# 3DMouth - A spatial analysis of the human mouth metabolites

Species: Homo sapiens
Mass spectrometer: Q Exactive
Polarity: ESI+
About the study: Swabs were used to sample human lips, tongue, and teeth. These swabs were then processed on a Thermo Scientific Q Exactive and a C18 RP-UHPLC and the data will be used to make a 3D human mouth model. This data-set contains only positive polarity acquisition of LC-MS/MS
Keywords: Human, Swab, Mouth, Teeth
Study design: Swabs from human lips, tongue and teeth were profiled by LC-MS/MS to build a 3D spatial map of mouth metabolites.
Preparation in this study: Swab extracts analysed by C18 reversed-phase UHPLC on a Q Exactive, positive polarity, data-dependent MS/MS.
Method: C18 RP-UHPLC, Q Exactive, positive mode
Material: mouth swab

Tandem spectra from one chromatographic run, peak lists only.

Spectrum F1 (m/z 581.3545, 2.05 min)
m/e,height
83.086,2
114.092,35
158.118,100
159.121,9
175.050,5
193.061,7
193.097,6
219.076,8
237.087,64
238.090,8
245.186,11
319.165,6
337.176,5
581.354,36

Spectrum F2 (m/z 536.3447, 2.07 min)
m/e,height
114.092,36
115.095,2
158.118,100
159.121,11
175.051,2
219.076,98
220.080,12
245.186,7
292.165,38
293.168,7
463.256,3
536.344,34

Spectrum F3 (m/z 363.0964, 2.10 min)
m/e,height
114.092,3
119.002,5
137.014,2
145.017,5
163.028,46
164.031,3
181.038,12
255.058,6
273.064,100
274.068,12
291.075,34
292.078,5
317.091,17
318.100,3

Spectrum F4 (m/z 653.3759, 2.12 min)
m/e,height
111.044,2
114.092,42
115.095,2
155.070,8
158.118,100
159.121,10
173.081,4
175.087,32
176.090,3
193.097,5
219.113,2
303.134,3
409.196,6
653.376,27

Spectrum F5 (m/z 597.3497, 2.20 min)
m/e,height
114.092,36
158.118,100
159.121,9
175.050,3
193.061,4
193.097,4
219.076,29
220.079,4
237.087,18
245.186,8
277.118,7
353.170,19
354.175,5
597.349,30

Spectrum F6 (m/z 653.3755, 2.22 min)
m/e,height
111.044,2
114.092,39
115.095,2
155.070,7
158.118,100
159.121,8
173.081,4
175.087,30
176.090,3
193.097,5
219.112,2
303.134,3
409.197,5
653.375,27

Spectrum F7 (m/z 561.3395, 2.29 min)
m/e,height
101.060,13
114.092,38
115.095,3
130.159,2
155.070,32
156.074,3
158.118,100
159.121,12
317.159,14
318.164,3
561.338,27

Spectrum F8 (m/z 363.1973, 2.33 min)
m/e,height
114.093,2
155.071,1
158.118,2
163.028,1
173.082,1
191.022,1
217.108,1
363.198,100

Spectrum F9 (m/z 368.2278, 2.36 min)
m/e,height
108.082,8
111.044,12
114.092,60
123.092,29
151.087,55
152.090,16
155.070,22
158.118,42
173.081,24
217.107,100
218.110,17
239.089,20
261.133,10
348.132,9

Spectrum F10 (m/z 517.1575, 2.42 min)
m/e,height
229.038,3
273.064,3
301.059,100
302.063,15
303.063,2
319.070,33
320.073,5

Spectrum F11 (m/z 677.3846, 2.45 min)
m/e,height
111.044,4
114.092,39
115.095,2
155.070,32
156.074,3
158.117,100
159.121,9
173.081,7
217.107,5
433.207,8
677.385,26

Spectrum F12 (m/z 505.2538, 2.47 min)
m/e,height
114.092,2
145.074,4
158.118,5
239.089,100
240.092,11
289.152,24
290.155,5
309.041,3

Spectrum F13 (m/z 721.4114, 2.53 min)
m/e,height
111.044,5
114.092,41
115.095,3
155.070,30
156.074,3
158.117,100
159.121,8
173.081,9
217.107,5
389.180,2
477.232,4
721.411,25

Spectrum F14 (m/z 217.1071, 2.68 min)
m/e,height
83.050,16
85.065,3
89.060,10
101.060,15
111.044,68
112.048,5
127.075,5
129.055,15
155.070,100
156.074,11
173.081,87
174.084,9
199.096,10
217.107,67

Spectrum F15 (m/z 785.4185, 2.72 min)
m/e,height
111.044,4
114.092,40
155.070,15
158.118,100
159.121,8
173.081,7
217.108,4
219.076,18
220.080,2
261.132,2
263.103,3
325.139,6
541.239,2
785.417,25

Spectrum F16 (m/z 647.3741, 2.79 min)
m/e,height
111.044,5
114.092,40
155.070,37
156.074,3
158.118,100
159.121,9
163.028,4
187.096,8
191.023,5
366.069,3
367.070,3
369.057,3
403.196,11
647.375,25

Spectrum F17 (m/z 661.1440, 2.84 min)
m/e,height
175.977,17
179.000,13
205.987,32
206.994,10
221.001,38
239.011,19
266.045,12
293.022,8
335.032,40
337.044,9
353.043,89
354.045,16
381.038,100
382.053,23

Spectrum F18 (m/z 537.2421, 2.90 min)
m/e,height
107.071,1
114.092,38
115.096,2
123.093,3
149.073,2
155.072,7
158.118,7
173.082,1
345.158,2
389.185,1
537.241,100

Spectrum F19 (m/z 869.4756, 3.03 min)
m/e,height
111.044,3
114.092,41
115.095,2
155.070,11
158.118,100
159.121,8
173.081,4
175.086,13
193.097,5
219.113,2
391.186,4
519.232,3
625.296,3
869.474,14

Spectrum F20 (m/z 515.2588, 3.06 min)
m/e,height
89.060,12
111.044,30
149.071,18
155.070,63
173.081,52
175.086,52
193.097,100
194.101,14
217.107,88
218.110,12
237.123,41
261.133,20
299.160,16
409.196,19

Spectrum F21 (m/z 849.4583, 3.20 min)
m/e,height
111.044,5
114.092,42
115.095,2
155.070,29
156.074,2
158.118,100
159.121,9
173.081,12
217.107,7
436.232,2
437.215,2
605.281,3
849.458,19

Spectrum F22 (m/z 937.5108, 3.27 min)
m/e,height
83.050,2
111.044,6
114.092,41
115.095,2
155.070,33
156.074,3
158.117,100
159.121,8
173.081,7
217.107,4
937.511,10

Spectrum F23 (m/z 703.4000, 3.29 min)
m/e,height
111.044,3
114.092,44
115.095,3
155.070,29
156.073,3
158.118,100
159.121,9
173.081,3
459.223,6
703.400,25

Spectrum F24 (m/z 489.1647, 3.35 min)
m/e,height
145.017,5
158.118,7
163.028,29
181.038,6
207.054,5
251.080,100
252.083,10
255.053,8
273.064,37
274.068,5
291.075,9
361.117,32
362.120,6
489.165,72

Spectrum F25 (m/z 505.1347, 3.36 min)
m/e,height
123.092,66
149.071,17
167.118,34
179.000,64
245.047,20
267.052,38
271.026,67
288.029,71
289.036,85
290.039,16
315.052,17
377.089,100
378.092,21
505.136,90

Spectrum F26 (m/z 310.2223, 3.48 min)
m/e,height
103.076,100
104.079,7
121.076,4
147.055,3
147.102,52
148.105,5
149.071,6
175.050,13
176.054,5
193.061,18
194.064,8
251.102,24
252.106,17
310.222,3

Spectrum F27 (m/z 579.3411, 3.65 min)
m/e,height
103.076,2
114.092,2
123.092,29
124.097,3
149.071,16
150.074,2
158.118,3
167.081,5
207.113,4
271.155,5
297.134,4
315.145,2
537.288,7
579.335,100

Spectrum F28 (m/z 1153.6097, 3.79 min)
m/e,height
83.050,3
111.044,6
114.092,41
115.095,2
155.070,33
156.074,2
158.117,100
159.121,8
173.081,7
217.107,4
1153.610,4

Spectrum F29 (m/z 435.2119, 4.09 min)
m/e,height
83.050,9
111.044,21
112.048,8
127.075,5
155.070,100
156.074,63
157.075,12
173.081,20
174.084,13
217.107,12
218.110,11
390.184,9
391.186,4
435.212,15

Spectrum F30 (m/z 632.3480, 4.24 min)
m/e,height
89.061,21
103.076,24
149.071,51
155.070,54
173.081,45
193.097,31
200.237,70
217.107,100
219.076,21
261.133,20
310.113,21
342.115,40
365.171,19
471.232,24

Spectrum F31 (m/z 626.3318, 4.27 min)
m/e,height
89.060,11
111.044,22
114.092,15
155.070,100
158.117,19
173.081,33
217.107,27
259.108,32
261.133,9
389.181,10
433.206,10
581.270,25
582.273,11
609.311,12

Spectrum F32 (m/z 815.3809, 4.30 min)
m/e,height
111.044,22
149.071,24
155.070,100
156.074,8
173.081,50
175.050,7
193.097,27
213.102,14
217.107,47
259.107,35
261.133,9
365.170,21
389.180,10
433.206,23

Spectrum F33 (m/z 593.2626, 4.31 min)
m/e,height
106.065,5
108.068,5
123.092,100
124.095,7
149.071,48
150.075,4
155.070,3
271.155,15
272.158,3
297.134,14
298.137,3
323.113,10
445.198,10
446.201,3

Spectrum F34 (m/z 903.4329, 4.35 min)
m/e,height
111.044,18
149.071,21
155.070,100
156.073,8
173.081,29
175.087,7
193.097,25
213.102,13
217.107,38
259.107,28
261.133,10
365.170,14
433.206,18
649.306,8

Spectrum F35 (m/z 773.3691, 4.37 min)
m/e,height
111.044,23
149.071,22
155.070,100
156.074,10
173.083,37
193.097,20
217.108,52
259.107,24
261.133,15
365.170,15
389.176,10
433.207,29
434.210,8
687.332,9

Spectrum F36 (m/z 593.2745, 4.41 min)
m/e,height
99.044,68
101.060,30
111.044,18
123.092,84
149.071,38
155.070,100
173.081,28
217.107,39
261.133,10
271.155,13
297.134,10
315.144,9
433.206,23
445.198,9

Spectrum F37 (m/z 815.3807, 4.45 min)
m/e,height
111.044,24
149.071,20
155.070,100
156.074,9
173.081,51
193.097,27
213.102,10
217.107,48
231.113,8
259.107,38
261.133,7
365.170,21
389.180,10
433.207,20

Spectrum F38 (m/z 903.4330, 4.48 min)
m/e,height
83.050,6
111.044,19
149.071,17
155.070,100
156.074,8
173.081,29
193.097,21
213.102,9
217.107,35
231.112,7
259.107,31
261.133,9
365.170,14
433.206,15

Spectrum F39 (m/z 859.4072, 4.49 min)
m/e,height
111.044,21
149.071,17
155.070,100
156.074,10
173.081,40
175.087,14
193.097,29
217.107,40
259.108,26
261.133,11
303.133,8
365.171,13
389.180,12
433.207,13

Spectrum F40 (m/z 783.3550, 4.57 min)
m/e,height
111.044,55
129.055,21
149.071,22
155.070,100
173.081,57
185.081,15
193.097,13
217.107,45
229.107,13
259.108,19
273.096,12
401.180,27
433.206,12
617.280,26

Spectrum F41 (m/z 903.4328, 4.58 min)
m/e,height
111.044,20
149.071,17
155.070,100
156.074,9
173.081,29
193.097,23
213.102,9
217.107,37
231.112,7
259.107,32
261.133,9
365.170,16
433.207,20
649.306,7

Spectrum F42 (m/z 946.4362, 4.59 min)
m/e,height
111.044,23
128.071,21
149.071,29
155.070,100
173.081,31
192.077,17
193.100,16
217.107,38
219.076,23
255.134,13
259.107,18
365.170,15
408.176,15
433.207,16

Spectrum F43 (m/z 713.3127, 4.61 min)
m/e,height
83.050,7
107.071,8
111.044,25
155.070,100
156.074,9
173.081,35
217.107,46
219.076,59
220.080,7
261.133,9
281.113,10
389.180,6
433.207,21
434.210,5

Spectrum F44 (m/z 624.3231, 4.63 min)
m/e,height
103.076,18
111.044,13
113.060,100
114.063,8
155.070,80
156.074,8
173.081,23
175.097,9
217.107,31
225.043,24
261.133,11
329.159,12
433.207,35
434.210,9

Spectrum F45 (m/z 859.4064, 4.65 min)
m/e,height
111.044,21
155.070,100
156.074,11
158.118,10
173.081,47
175.087,31
193.097,22
217.107,51
219.077,9
261.133,12
389.180,8
409.197,7
433.207,29
434.210,9

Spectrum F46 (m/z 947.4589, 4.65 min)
m/e,height
111.044,22
149.071,10
155.070,100
156.076,8
173.081,34
175.087,50
193.097,31
217.107,33
219.077,9
237.124,11
261.133,8
391.187,8
409.197,10
433.207,14

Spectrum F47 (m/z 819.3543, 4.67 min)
m/e,height
83.050,3
89.061,2
111.044,8
114.092,3
129.056,3
149.073,2
155.070,31
158.118,6
173.081,12
217.107,10
219.080,5
389.188,2
433.214,2
819.352,100

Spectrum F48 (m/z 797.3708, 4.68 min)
m/e,height
83.050,8
111.044,20
149.071,9
155.070,100
156.074,16
173.081,34
174.084,8
193.097,13
217.107,27
218.110,8
231.113,9
259.108,34
303.134,9
797.370,8

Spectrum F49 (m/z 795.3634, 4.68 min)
m/e,height
83.050,5
111.044,19
129.055,6
155.070,100
156.074,7
173.081,54
174.084,5
217.107,43
218.110,4
259.108,9
261.133,4
389.180,13
433.207,20
434.210,4

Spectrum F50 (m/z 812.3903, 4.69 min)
m/e,height
111.044,20
129.055,6
155.070,100
156.074,7
173.081,62
174.084,5
217.107,50
218.110,6
259.107,8
389.180,16
433.207,28
434.210,6
649.306,6
797.369,6

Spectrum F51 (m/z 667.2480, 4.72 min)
m/e,height
83.050,7
103.076,30
111.044,20
129.055,7
147.101,8
155.070,100
156.073,8
173.081,51
175.087,9
217.107,51
225.043,21
261.133,8
389.180,11
433.207,23

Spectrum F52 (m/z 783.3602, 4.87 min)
m/e,height
83.050,12
111.044,52
129.055,22
149.071,21
155.070,100
173.081,60
185.081,28
217.107,42
229.107,11
259.107,27
401.180,19
433.206,12
617.280,28
783.352,14

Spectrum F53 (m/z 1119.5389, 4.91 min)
m/e,height
83.050,7
111.044,19
149.071,15
155.070,100
156.074,8
173.081,25
193.097,20
213.102,11
217.107,30
259.107,27
261.133,8
365.170,11
433.207,15
649.306,6

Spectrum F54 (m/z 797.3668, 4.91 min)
m/e,height
83.050,9
111.044,24
149.071,12
155.070,100
156.074,9
173.081,22
193.097,17
213.102,9
217.107,19
231.113,18
259.108,51
260.111,9
303.134,14
797.370,8

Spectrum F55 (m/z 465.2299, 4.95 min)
m/e,height
101.060,1
111.044,1
123.092,2
129.055,1
149.071,1
155.070,2
173.081,2
213.110,1
217.107,1
257.136,4
258.144,1
375.182,1
465.231,100

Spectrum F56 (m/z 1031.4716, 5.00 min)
m/e,height
111.044,23
149.071,14
155.070,100
156.074,8
158.117,7
173.081,41
193.097,21
213.102,10
217.107,35
231.113,9
259.107,33
365.170,14
389.180,8
433.207,13

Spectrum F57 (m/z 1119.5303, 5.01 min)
m/e,height
83.050,7
111.044,19
149.071,12
155.070,100
156.074,8
173.081,27
193.097,19
213.102,8
217.107,30
231.113,7
259.107,31
261.133,8
365.170,12
433.206,12

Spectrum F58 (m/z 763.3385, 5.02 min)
m/e,height
83.050,12
101.060,9
111.044,47
129.055,18
155.070,100
173.081,67
185.081,15
217.107,47
229.107,10
389.180,7
401.180,54
402.184,12
433.206,10
617.280,8

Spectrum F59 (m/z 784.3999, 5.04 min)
m/e,height
83.050,7
101.060,6
111.044,17
114.092,13
155.070,100
156.074,10
158.117,17
173.081,27
217.107,26
261.133,10
389.180,6
433.206,8
649.306,6
693.332,11

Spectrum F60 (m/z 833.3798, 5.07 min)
m/e,height
83.050,10
101.060,6
111.044,44
129.055,16
147.065,5
155.070,100
156.074,8
173.081,41
175.075,5
217.107,35
229.107,12
389.180,7
433.207,10
833.377,37

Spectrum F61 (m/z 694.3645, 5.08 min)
m/e,height
83.050,9
103.076,6
111.044,29
114.092,15
129.055,9
155.070,100
156.074,9
158.118,24
173.081,32
217.107,33
219.076,7
401.180,6
433.207,7
649.307,22

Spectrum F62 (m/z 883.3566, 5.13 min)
m/e,height
83.050,2
111.044,4
129.055,1
149.071,2
155.070,24
156.074,2
173.081,9
217.107,9
389.180,2
433.206,5
709.313,2
717.286,2
735.293,2
883.358,100

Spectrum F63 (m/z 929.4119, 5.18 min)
m/e,height
83.050,6
111.044,18
155.070,100
156.073,9
173.081,29
217.107,39
219.076,43
220.079,5
261.133,8
281.113,6
389.180,6
433.206,16
435.174,5
649.306,5

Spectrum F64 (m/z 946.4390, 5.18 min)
m/e,height
83.050,6
111.044,18
129.055,5
155.070,100
156.073,9
173.081,29
217.107,38
219.076,46
220.079,5
261.133,9
281.113,7
389.180,6
433.206,18
649.306,7

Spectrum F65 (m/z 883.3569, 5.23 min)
m/e,height
83.050,2
111.044,5
127.077,2
149.071,3
155.070,29
173.081,11
217.107,10
219.076,5
261.133,2
389.181,3
433.207,5
709.317,2
735.297,2
883.357,100

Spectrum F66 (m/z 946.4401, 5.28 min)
m/e,height
83.050,6
111.044,19
149.071,7
155.070,100
156.074,9
173.081,30
215.118,6
217.107,41
219.076,43
261.133,9
281.113,8
389.180,6
433.207,21
649.306,9

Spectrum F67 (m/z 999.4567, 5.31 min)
m/e,height
83.050,11
111.044,40
129.055,14
149.071,15
155.070,100
173.081,45
185.081,12
193.097,26
213.102,13
217.107,34
231.113,13
259.108,46
365.170,21
401.180,28

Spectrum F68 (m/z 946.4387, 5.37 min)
m/e,height
111.044,19
155.070,100
156.074,8
173.081,29
217.107,42
219.076,49
220.080,6
261.133,9
281.113,9
325.139,6
389.180,7
433.206,21
435.174,6
649.306,8

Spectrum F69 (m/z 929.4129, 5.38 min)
m/e,height
83.050,6
111.044,20
155.070,100
156.074,8
173.081,29
217.107,41
219.076,47
220.079,6
261.133,8
281.113,7
325.139,7
389.180,6
433.207,18
649.306,7

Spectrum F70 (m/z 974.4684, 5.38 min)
m/e,height
83.050,6
111.044,17
155.070,100
156.074,8
173.081,30
217.107,39
219.076,47
261.133,9
281.113,8
325.139,6
389.180,5
433.206,19
435.175,6
649.305,8

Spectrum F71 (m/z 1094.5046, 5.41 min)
m/e,height
111.044,23
149.071,31
155.070,100
156.074,9
173.081,29
175.087,8
193.097,28
213.105,10
217.107,33
219.076,35
259.107,37
261.133,8
365.170,19
433.206,10

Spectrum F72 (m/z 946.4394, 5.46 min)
m/e,height
111.044,16
129.055,5
155.070,100
156.074,7
173.081,30
217.107,38
219.076,41
261.133,9
281.112,8
325.139,7
389.180,6
433.206,21
435.174,6
649.305,9

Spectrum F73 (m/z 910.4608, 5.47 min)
m/e,height
83.050,7
111.044,17
127.075,4
129.055,3
155.070,100
156.074,10
173.081,24
199.096,3
217.107,22
218.110,3
261.133,4
389.180,5
433.206,6
865.405,9

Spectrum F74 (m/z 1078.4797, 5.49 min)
m/e,height
111.044,27
149.071,29
155.070,100
156.076,12
173.081,27
175.050,7
175.087,7
193.097,23
213.103,8
217.107,33
219.076,34
259.108,28
365.170,17
433.206,10

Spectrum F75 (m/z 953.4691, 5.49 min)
m/e,height
83.050,8
89.060,4
111.044,17
127.075,5
129.055,5
137.060,3
155.070,100
156.074,9
173.081,26
217.107,22
261.133,4
389.181,5
433.206,6
887.387,3

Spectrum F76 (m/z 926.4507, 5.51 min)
m/e,height
83.050,6
111.044,14
127.075,4
129.055,4
155.070,100
156.074,9
173.081,24
217.107,23
261.133,5
389.180,5
433.207,6
865.405,5
866.410,3
909.433,5

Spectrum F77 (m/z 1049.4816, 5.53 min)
m/e,height
83.050,9
101.060,5
111.044,39
127.075,4
129.055,13
155.070,100
156.074,7
173.081,34
175.078,4
217.107,27
229.107,10
389.180,6
433.207,8
1049.483,3

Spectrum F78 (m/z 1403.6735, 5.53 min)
m/e,height
83.050,7
111.044,15
127.075,5
129.055,5
155.070,100
156.074,6
173.081,24
199.096,3
217.107,27
261.133,9
389.180,5
433.206,12
477.233,3
649.306,6

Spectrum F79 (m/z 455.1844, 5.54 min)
m/e,height
83.050,5
111.044,11
129.055,3
155.070,33
156.074,3
173.081,10
208.102,8
217.107,8
255.073,2
259.074,3
261.102,3
261.133,3
316.151,2
455.188,100

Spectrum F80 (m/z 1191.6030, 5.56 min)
m/e,height
83.050,7
111.044,15
123.081,25
149.071,11
155.070,100
156.074,7
173.081,21
217.107,23
271.144,14
327.206,7
389.180,4
433.207,7
865.405,15
866.410,7

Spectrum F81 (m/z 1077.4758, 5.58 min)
m/e,height
111.044,24
149.071,30
155.070,100
156.074,8
173.081,25
193.097,26
217.107,30
219.076,35
231.113,8
241.097,8
259.107,33
303.133,8
365.170,20
433.206,10

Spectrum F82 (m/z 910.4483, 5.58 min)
m/e,height
83.050,7
111.044,18
127.075,5
129.055,6
155.070,100
156.074,11
158.117,3
173.081,24
199.096,4
217.107,21
261.133,5
389.180,5
433.207,6
865.405,6

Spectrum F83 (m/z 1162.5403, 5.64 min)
m/e,height
83.050,8
111.044,18
129.055,5
155.070,100
156.074,8
173.081,25
217.107,31
219.076,38
220.079,4
261.133,7
281.113,4
389.180,5
433.207,13
649.306,6

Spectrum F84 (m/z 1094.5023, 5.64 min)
m/e,height
111.044,21
149.071,31
155.070,100
156.074,8
173.081,27
175.087,8
193.097,25
217.107,32
219.076,35
231.113,8
259.107,35
323.113,7
365.170,18
433.206,10

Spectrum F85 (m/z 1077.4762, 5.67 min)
m/e,height
111.044,22
149.071,33
155.070,100
173.081,29
175.087,8
193.097,25
213.102,9
217.107,33
219.076,36
231.113,8
259.107,36
323.113,8
365.170,17
433.206,11

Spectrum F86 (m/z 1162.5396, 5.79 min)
m/e,height
83.050,6
111.044,19
155.070,100
156.073,8
173.081,26
217.107,33
219.076,40
261.133,7
281.113,5
325.139,5
389.180,5
433.206,14
435.174,4
649.306,6

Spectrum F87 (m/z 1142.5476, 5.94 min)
m/e,height
83.050,6
101.060,2
111.044,18
127.075,4
129.055,5
155.070,100
156.074,7
173.081,23
199.096,3
217.107,22
261.133,4
389.180,5
433.207,6
649.305,2

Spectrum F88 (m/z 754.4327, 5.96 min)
m/e,height
83.050,8
89.060,9
103.076,54
111.044,21
147.102,15
149.071,15
155.070,100
173.081,29
193.097,7
195.050,15
217.107,28
219.076,11
261.133,7
433.207,10

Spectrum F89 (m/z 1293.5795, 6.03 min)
m/e,height
83.050,7
111.044,21
149.071,29
155.070,100
173.081,26
175.050,7
193.097,22
217.107,32
219.076,29
231.113,8
259.108,32
323.113,8
365.170,17
433.206,9

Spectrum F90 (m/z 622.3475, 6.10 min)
m/e,height
89.060,10
95.016,6
103.076,100
111.044,11
133.086,6
147.047,13
147.102,26
155.070,35
173.081,13
217.107,15
225.043,6
237.079,14
255.090,7
285.009,8

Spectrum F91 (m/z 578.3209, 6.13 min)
m/e,height
87.045,4
89.060,6
103.076,100
104.079,6
147.047,7
147.102,24
155.070,13
195.050,5
217.107,4
225.043,5
237.079,17
255.090,8
281.105,7
285.010,5
